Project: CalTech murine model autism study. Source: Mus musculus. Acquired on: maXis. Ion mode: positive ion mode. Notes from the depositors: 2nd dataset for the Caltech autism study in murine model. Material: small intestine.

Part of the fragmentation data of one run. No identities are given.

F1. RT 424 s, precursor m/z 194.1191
128.980,6 | 131.001,10 | 135.044,40 | 136.932,8
149.008,16 | 155.932,7 | 165.010,15 | 184.075,11
184.983,9 | 194.121,100

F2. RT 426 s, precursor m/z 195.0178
79.052,44 | 107.053,71 | 135.043,100 | 138.977,46
149.013,38 | 152.937,63 | 157.008,38 | 163.982,40
167.019,48 | 172.951,52 | 177.001,63 | 183.027,48

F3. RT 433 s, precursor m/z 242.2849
107.087,5 | 137.133,6 | 184.951,6 | 186.984,9
189.086,10 | 190.995,6 | 196.998,8 | 217.072,11
242.287,100

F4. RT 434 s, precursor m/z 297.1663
81.035,43 | 95.083,41 | 104.109,54 | 121.103,43
141.921,62 | 196.930,41 | 205.940,49 | 214.942,81
216.127,41 | 236.952,48 | 237.993,73 | 239.238,83
256.012,44 | 276.830,46 | 277.155,71 | 278.160,65
286.156,100 | 295.188,51

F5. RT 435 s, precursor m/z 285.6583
94.061,21 | 104.105,17 | 112.995,21 | 134.089,17
180.947,29 | 184.075,100 | 198.971,16 | 202.990,17
208.016,23 | 210.906,17 | 216.984,19 | 224.105,24
252.138,24 | 255.128,16 | 262.924,19 | 276.816,18
276.841,25 | 277.152,46

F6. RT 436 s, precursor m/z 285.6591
104.111,39 | 143.997,39 | 146.997,26 | 148.108,32
154.924,30 | 162.947,39 | 184.073,65 | 198.961,27
240.103,52 | 245.147,29 | 252.096,33 | 258.037,39
259.192,31 | 263.108,62 | 276.702,29 | 276.892,33
277.155,100 | 278.959,27

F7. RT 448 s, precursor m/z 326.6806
97.097,38 | 125.002,51 | 131.004,38 | 159.123,43
176.976,46 | 177.023,44 | 179.880,49 | 184.076,46
228.980,38 | 231.996,32 | 251.235,41 | 258.046,29
263.926,40 | 283.113,34 | 290.160,100 | 296.055,30
301.166,39 | 310.184,32

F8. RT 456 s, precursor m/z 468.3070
85.072,17 | 173.023,23 | 256.941,17 | 296.294,38
313.231,19 | 327.293,100 | 328.292,22 | 346.163,17
359.867,18 | 387.720,17 | 400.425,21 | 407.235,19
422.067,16 | 436.279,25 | 437.950,18 | 450.302,32
465.310,19 | 466.328,51

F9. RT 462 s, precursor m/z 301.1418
130.071,8 | 134.987,5 | 148.112,6 | 149.014,6
184.075,9 | 221.041,6 | 221.959,12 | 241.959,10
245.115,8 | 255.896,11 | 260.918,6 | 271.970,15
276.843,5 | 284.939,13 | 292.963,5 | 294.003,9
297.036,5 | 301.144,100

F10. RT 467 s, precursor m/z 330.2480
149.057,15 | 173.135,8 | 189.151,9 | 213.163,9
227.994,9 | 241.201,11 | 258.874,15 | 262.135,7
267.989,11 | 275.161,9 | 286.026,10 | 290.969,8
296.184,10 | 297.330,8 | 310.864,9 | 313.220,15
325.136,9 | 330.250,100

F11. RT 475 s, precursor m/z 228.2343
102.090,5 | 116.971,6 | 131.002,8 | 133.970,8
139.989,5 | 146.960,8 | 149.013,5 | 151.153,9
156.938,4 | 163.936,6 | 170.995,7 | 181.972,5
186.962,6 | 202.999,7 | 204.971,7 | 205.004,9
209.044,8 | 228.233,100

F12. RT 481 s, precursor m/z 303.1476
88.041,79 | 136.930,49 | 154.938,100 | 169.055,18
172.954,51 | 180.962,21 | 190.960,39 | 210.967,21
215.137,18 | 221.192,18 | 228.981,62 | 229.967,20
246.994,24 | 279.151,23 | 282.808,18 | 283.090,21
283.135,52 | 303.147,23

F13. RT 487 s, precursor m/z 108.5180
77.998,48 | 87.003,100 | 98.014,60 | 103.017,27

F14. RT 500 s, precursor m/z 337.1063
129.130,14 | 137.090,13 | 165.050,10 | 168.152,15
184.946,11 | 209.000,15 | 225.181,12 | 230.094,20
243.967,14 | 245.221,18 | 291.219,12 | 292.813,13
304.794,12 | 305.106,12 | 308.023,11 | 333.220,11
335.215,11 | 337.105,100

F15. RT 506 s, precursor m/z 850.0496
105.067,6 | 105.115,7 | 148.972,6 | 184.046,6
184.953,6 | 216.953,8 | 234.063,6 | 248.823,7
347.662,8 | 586.325,6 | 661.635,6 | 719.575,7
807.922,8 | 807.999,100 | 809.001,14 | 810.010,9
812.910,6 | 850.051,33

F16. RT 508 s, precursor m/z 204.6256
81.071,13 | 86.975,7 | 93.069,8 | 95.087,11
131.006,17 | 133.000,7 | 145.049,9 | 149.011,45
160.085,6 | 167.021,45 | 184.117,18 | 188.029,7
189.115,9 | 193.116,100 | 195.115,15 | 198.971,12
200.246,10 | 200.848,9

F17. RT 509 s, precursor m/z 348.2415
85.087,7 | 109.103,7 | 111.105,7 | 122.109,13
147.957,7 | 167.019,14 | 177.045,7 | 185.035,7
219.217,6 | 298.685,7 | 306.055,6 | 311.186,13
312.197,10 | 322.971,6 | 329.198,10 | 329.266,7
330.200,14 | 348.244,100

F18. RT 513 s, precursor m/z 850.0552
151.147,11 | 288.002,11 | 292.297,15 | 431.446,13
451.950,15 | 461.759,11 | 473.539,17 | 487.131,13
596.161,13 | 655.966,14 | 675.973,22 | 749.317,12
779.041,16 | 788.566,15 | 808.004,100 | 809.013,19
847.418,15 | 850.047,52

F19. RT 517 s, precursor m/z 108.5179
95.012,45 | 96.007,85 | 98.017,100 | 105.016,29

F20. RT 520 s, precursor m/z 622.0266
189.161,3 | 212.999,3 | 242.297,5 | 245.943,3
274.931,3 | 289.005,3 | 309.952,6 | 337.198,3
413.985,4 | 456.010,3 | 475.987,7 | 540.005,12
577.218,3 | 597.758,4 | 619.374,6 | 619.437,9
620.436,3 | 622.029,100

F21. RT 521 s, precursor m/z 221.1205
91.057,4 | 93.072,4 | 100.991,7 | 117.072,7
131.001,6 | 136.043,6 | 137.926,9 | 143.090,4
145.105,4 | 149.015,19 | 151.083,4 | 155.930,4
167.022,12 | 178.957,5 | 180.989,4 | 184.098,11
212.113,5 | 221.121,100

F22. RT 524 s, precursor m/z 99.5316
84.948,40 | 87.047,69 | 96.014,88 | 97.008,86
98.003,100

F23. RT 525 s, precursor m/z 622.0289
133.109,4 | 227.990,3 | 248.918,4 | 248.987,3
266.996,3 | 287.952,4 | 291.935,5 | 331.949,4
351.964,4 | 385.036,3 | 393.972,8 | 487.110,3
540.013,9 | 558.021,4 | 619.362,12 | 619.439,45
620.447,11 | 622.031,100

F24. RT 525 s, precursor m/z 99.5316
78.961,30 | 79.019,45 | 88.003,23 | 88.021,27
92.944,21 | 97.009,100 | 97.028,27

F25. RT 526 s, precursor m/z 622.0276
184.071,7 | 218.037,5 | 245.937,7 | 269.938,10
331.954,7 | 373.964,5 | 391.984,5 | 393.960,6
413.983,6 | 475.998,9 | 479.158,6 | 540.002,15
558.013,5 | 619.365,6 | 619.445,24 | 620.359,6
620.441,19 | 622.029,100

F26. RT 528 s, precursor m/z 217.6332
81.068,13 | 93.071,5 | 95.082,6 | 97.103,6
107.088,5 | 123.115,4 | 131.001,20 | 132.005,8
133.094,5 | 149.012,39 | 153.939,6 | 167.023,30
188.121,4 | 197.121,84 | 198.097,7 | 199.245,5
206.126,100 | 215.128,5

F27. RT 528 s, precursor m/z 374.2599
81.070,3 | 109.102,3 | 123.119,3 | 131.002,9
149.012,11 | 167.024,6 | 175.150,3 | 193.159,3
197.123,6 | 206.116,3 | 245.226,3 | 263.238,9
264.224,3 | 319.197,3 | 337.206,34 | 338.209,6
355.220,6 | 374.259,100

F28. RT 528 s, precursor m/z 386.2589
119.085,13 | 131.001,15 | 149.011,28 | 167.029,15
181.105,13 | 183.055,11 | 190.121,11 | 200.119,9
201.047,9 | 209.122,21 | 231.000,19 | 261.039,9
263.240,24 | 337.203,19 | 337.275,19 | 343.194,42
344.188,14 | 386.258,100

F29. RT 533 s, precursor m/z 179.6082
83.085,13 | 91.053,15 | 95.087,23 | 97.063,9
117.041,11 | 118.106,18 | 119.959,14 | 121.103,27
142.064,14 | 155.923,13 | 155.962,12 | 156.001,7
166.092,9 | 168.100,98 | 170.093,10 | 173.944,10
177.071,5 | 177.105,100

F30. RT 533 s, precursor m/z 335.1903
81.077,55 | 137.997,52 | 145.101,52 | 147.116,51
149.009,62 | 167.034,45 | 174.991,69 | 199.005,44
202.997,45 | 206.120,68 | 225.034,59 | 245.225,75
248.139,52 | 253.923,45 | 277.222,45 | 279.092,100
333.151,70 | 335.190,54
